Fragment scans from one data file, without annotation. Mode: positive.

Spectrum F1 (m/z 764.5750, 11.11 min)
69.057 (5), 88.112 (5), 102.128 (100), 110.862 (5), 379.980 (5), 642.324 (5)

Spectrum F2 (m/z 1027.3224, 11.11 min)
208.257 (4), 237.079 (100), 238.081 (31), 562.114 (4), 859.883 (4)

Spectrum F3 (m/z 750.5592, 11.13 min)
88.112 (100), 709.380 (7)

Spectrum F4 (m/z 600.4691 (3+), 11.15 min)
133.086 (16), 177.112 (17), 284.888 (6), 368.826 (4), 386.838 (24), 404.848 (100), 415.254 (44), 600.470 (5)

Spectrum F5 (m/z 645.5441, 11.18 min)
89.060 (8), 116.113 (5), 134.089 (5), 177.111 (5), 645.543 (100)

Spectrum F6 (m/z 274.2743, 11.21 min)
185.980 (1), 274.274 (100)

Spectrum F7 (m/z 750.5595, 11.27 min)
88.112 (100)

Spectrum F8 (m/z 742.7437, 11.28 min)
105.930 (9), 155.088 (9), 495.782 (9), 510.768 (32), 528.778 (100), 546.791 (77)

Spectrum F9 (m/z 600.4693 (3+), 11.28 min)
133.085 (18), 177.112 (12), 284.890 (7), 386.836 (30), 404.848 (100), 415.255 (38), 600.466 (12), 1075.834 (5), 1470.976 (4)

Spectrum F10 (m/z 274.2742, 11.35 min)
70.091 (1), 73.020 (1), 91.367 (2), 274.274 (100)

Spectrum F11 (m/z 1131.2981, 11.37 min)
159.839 (10), 163.152 (10), 164.966 (10), 188.198 (11), 190.203 (10), 299.060 (12), 309.876 (11), 314.242 (11), 315.805 (11), 355.070 (100), 356.072 (17), 359.027 (22), 1066.523 (11)

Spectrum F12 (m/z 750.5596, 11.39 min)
88.112 (100)

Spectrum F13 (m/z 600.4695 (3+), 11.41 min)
133.085 (15), 177.112 (12), 284.889 (7), 386.839 (28), 404.847 (100), 404.895 (5), 415.254 (30), 600.474 (13)

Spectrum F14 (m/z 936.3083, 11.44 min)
237.079 (100)

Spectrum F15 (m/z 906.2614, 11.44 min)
73.047 (20), 91.057 (11), 149.045 (18), 167.055 (9), 221.084 (15), 225.042 (26), 239.095 (45), 281.051 (12), 285.010 (13), 295.102 (5), 299.061 (42), 341.017 (20), 344.974 (5), 355.070 (100), 359.029 (75), 415.035 (10), 429.089 (60)

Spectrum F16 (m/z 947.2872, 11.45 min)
114.681 (98), 123.855 (85), 131.210 (91), 167.613 (97), 181.175 (100), 200.297 (80), 211.572 (99)

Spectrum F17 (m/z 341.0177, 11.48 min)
73.047 (100), 91.057 (38), 281.051 (16), 299.062 (79), 324.986 (34), 341.017 (62)

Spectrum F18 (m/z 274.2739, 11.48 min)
91.368 (2), 189.530 (1), 274.274 (100)

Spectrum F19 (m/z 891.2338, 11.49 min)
61.995 (67), 168.915 (72), 173.810 (69), 224.075 (65), 240.214 (66), 299.230 (72), 412.205 (90), 479.465 (100)

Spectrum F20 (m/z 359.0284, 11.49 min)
69.053 (2), 73.047 (13), 77.945 (2), 91.057 (2), 177.088 (33), 207.099 (38), 332.244 (2), 341.017 (25), 342.998 (3), 344.976 (3), 359.028 (100)

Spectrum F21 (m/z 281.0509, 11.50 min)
73.047 (3), 221.085 (25), 239.072 (3), 239.095 (53), 265.020 (6), 281.051 (100)

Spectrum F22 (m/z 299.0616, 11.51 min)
52.087 (2), 62.293 (2), 84.523 (2), 123.121 (2), 140.496 (2), 157.623 (2), 178.761 (2), 201.510 (3), 251.482 (2), 281.050 (22), 299.062 (100)

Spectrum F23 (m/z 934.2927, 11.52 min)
184.830 (98), 265.820 (100), 392.095 (99), 546.177 (100)

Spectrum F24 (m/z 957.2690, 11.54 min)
69.045 (100), 97.986 (8), 115.938 (8), 264.060 (7), 305.348 (9), 400.292 (9)

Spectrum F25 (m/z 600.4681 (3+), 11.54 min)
133.086 (21), 177.112 (8), 284.889 (8), 386.838 (20), 404.847 (100), 415.254 (43), 600.471 (6), 732.091 (4), 1332.895 (4), 1582.059 (5)

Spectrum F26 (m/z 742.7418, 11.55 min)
64.016 (11), 295.951 (14), 307.765 (13), 426.828 (16), 510.766 (48), 528.777 (100), 546.789 (78)

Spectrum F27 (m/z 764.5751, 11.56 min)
59.061 (5), 59.856 (4), 95.794 (4), 102.128 (100), 460.761 (5)

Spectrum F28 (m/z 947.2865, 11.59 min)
212.930 (68), 525.950 (80), 527.925 (73), 536.246 (77), 543.773 (83), 750.195 (100)

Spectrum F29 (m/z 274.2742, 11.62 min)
217.843 (1), 274.274 (100)

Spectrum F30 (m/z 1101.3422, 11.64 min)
185.079 (4), 237.079 (100), 238.080 (30), 301.260 (4), 311.098 (5), 1051.496 (6)

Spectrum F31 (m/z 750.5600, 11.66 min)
88.112 (100)

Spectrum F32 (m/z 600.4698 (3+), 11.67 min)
133.085 (17), 177.112 (13), 284.889 (5), 386.837 (28), 404.848 (100), 415.254 (41), 679.104 (4)

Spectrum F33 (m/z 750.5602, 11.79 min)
88.112 (100)

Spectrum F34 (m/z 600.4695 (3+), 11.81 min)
133.085 (16), 164.930 (4), 177.112 (17), 284.890 (7), 386.838 (34), 404.848 (100), 415.255 (33), 600.472 (6)

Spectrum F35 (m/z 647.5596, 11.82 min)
51.911 (3), 64.058 (3), 90.109 (4), 97.070 (4), 347.176 (6), 441.291 (25), 647.558 (100)

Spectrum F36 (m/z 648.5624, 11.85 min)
55.038 (5), 86.050 (5), 119.864 (6), 158.899 (6), 325.375 (8), 442.295 (11), 648.562 (100)

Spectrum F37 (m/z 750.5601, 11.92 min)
88.112 (100)

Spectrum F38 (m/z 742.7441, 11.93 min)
255.132 (8), 393.736 (8), 426.830 (12), 448.809 (9), 510.768 (30), 528.779 (100), 546.788 (75), 611.921 (9), 666.290 (10)

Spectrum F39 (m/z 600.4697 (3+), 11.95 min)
133.086 (21), 177.112 (18), 386.838 (30), 404.848 (100), 415.255 (36), 502.825 (5), 600.462 (4)

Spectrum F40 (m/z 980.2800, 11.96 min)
73.047 (22), 91.058 (9), 149.045 (26), 167.055 (17), 221.084 (28), 225.043 (30), 239.095 (51), 281.051 (23), 285.009 (12), 295.104 (9), 299.062 (100), 341.018 (19), 344.977 (8), 355.070 (77), 359.029 (69), 415.037 (30), 429.089 (48), 503.108 (13)

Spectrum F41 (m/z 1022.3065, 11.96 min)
75.066 (84), 269.141 (83), 515.427 (100), 585.278 (84), 841.458 (86)

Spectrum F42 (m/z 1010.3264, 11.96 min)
237.080 (100)

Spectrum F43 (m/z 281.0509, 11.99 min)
73.046 (3), 150.026 (2), 167.055 (2), 221.085 (15), 239.095 (26), 251.004 (1), 265.020 (6), 266.999 (5), 281.051 (100)

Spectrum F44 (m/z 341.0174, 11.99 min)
73.047 (71), 91.057 (28), 281.051 (24), 299.062 (100), 324.987 (27), 341.017 (47)

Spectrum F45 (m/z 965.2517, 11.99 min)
139.834 (48), 198.874 (54), 275.732 (61), 290.355 (46), 299.063 (100), 411.429 (54)

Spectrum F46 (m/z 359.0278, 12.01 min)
58.927 (2), 73.047 (15), 91.058 (2), 116.995 (2), 177.089 (36), 207.099 (27), 284.806 (2), 299.063 (4), 324.988 (4), 341.018 (23), 344.974 (2), 359.029 (100)

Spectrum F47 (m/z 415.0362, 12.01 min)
73.047 (66), 91.058 (25), 119.086 (53), 326.965 (20), 344.977 (94), 355.070 (19), 415.037 (100)

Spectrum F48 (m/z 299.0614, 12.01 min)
54.101 (1), 60.115 (1), 67.590 (1), 80.687 (1), 88.186 (1), 95.758 (1), 101.394 (1), 108.833 (1), 158.586 (1), 173.750 (1), 195.602 (1), 211.372 (1), 213.543 (1), 263.243 (1), 281.051 (25), 299.062 (100)

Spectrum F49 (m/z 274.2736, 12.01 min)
131.132 (1), 274.274 (100)

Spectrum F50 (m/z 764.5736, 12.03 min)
60.073 (5), 102.128 (100), 347.924 (6), 399.090 (6), 481.174 (8)

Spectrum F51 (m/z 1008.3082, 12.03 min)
87.970 (100), 97.054 (94), 340.379 (95), 516.775 (98)

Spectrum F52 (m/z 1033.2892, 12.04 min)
88.690 (38), 91.366 (100), 98.584 (37), 102.213 (35), 105.380 (36), 114.646 (34), 138.630 (33), 164.427 (36), 312.250 (38), 524.024 (54), 888.951 (44)

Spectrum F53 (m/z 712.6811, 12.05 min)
60.045 (40), 73.878 (8), 164.205 (10), 310.310 (54), 319.388 (11), 337.216 (10), 540.308 (11), 694.675 (100)

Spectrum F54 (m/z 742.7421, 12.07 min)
448.812 (9), 510.765 (37), 528.778 (100), 543.127 (8), 546.789 (61)

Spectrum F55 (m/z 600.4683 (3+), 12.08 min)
133.086 (26), 177.113 (6), 371.224 (4), 386.840 (32), 404.848 (100), 404.895 (5), 415.253 (41), 600.467 (7), 1599.531 (4)

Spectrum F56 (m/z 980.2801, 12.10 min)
73.047 (21), 91.058 (9), 149.045 (24), 167.055 (11), 221.084 (26), 225.043 (24), 239.095 (41), 281.050 (19), 285.011 (11), 295.103 (4), 299.062 (100), 341.019 (18), 355.070 (72), 359.028 (62), 415.037 (29), 429.088 (45), 503.106 (11)

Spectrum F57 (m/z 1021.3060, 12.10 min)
72.103 (75), 84.020 (77), 189.154 (77), 229.265 (100), 277.234 (80), 339.381 (96), 770.172 (92)

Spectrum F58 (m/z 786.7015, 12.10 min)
88.112 (100), 135.109 (5), 599.120 (4)

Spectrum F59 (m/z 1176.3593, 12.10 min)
81.997 (4), 181.070 (6), 204.256 (4), 237.079 (100), 238.079 (20), 239.078 (6), 333.759 (5), 685.134 (5), 778.639 (5)

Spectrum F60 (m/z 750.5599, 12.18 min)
88.112 (100)

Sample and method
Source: Homo sapiens
Mass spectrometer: Thermo Q Exactive Orbitrap
Study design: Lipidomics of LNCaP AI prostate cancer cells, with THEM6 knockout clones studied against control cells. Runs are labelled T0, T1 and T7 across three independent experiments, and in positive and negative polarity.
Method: positive polarity, reversed-phase C18
Material: LNCaP AI cells
Extract: butanol-methanol (1:1)
Run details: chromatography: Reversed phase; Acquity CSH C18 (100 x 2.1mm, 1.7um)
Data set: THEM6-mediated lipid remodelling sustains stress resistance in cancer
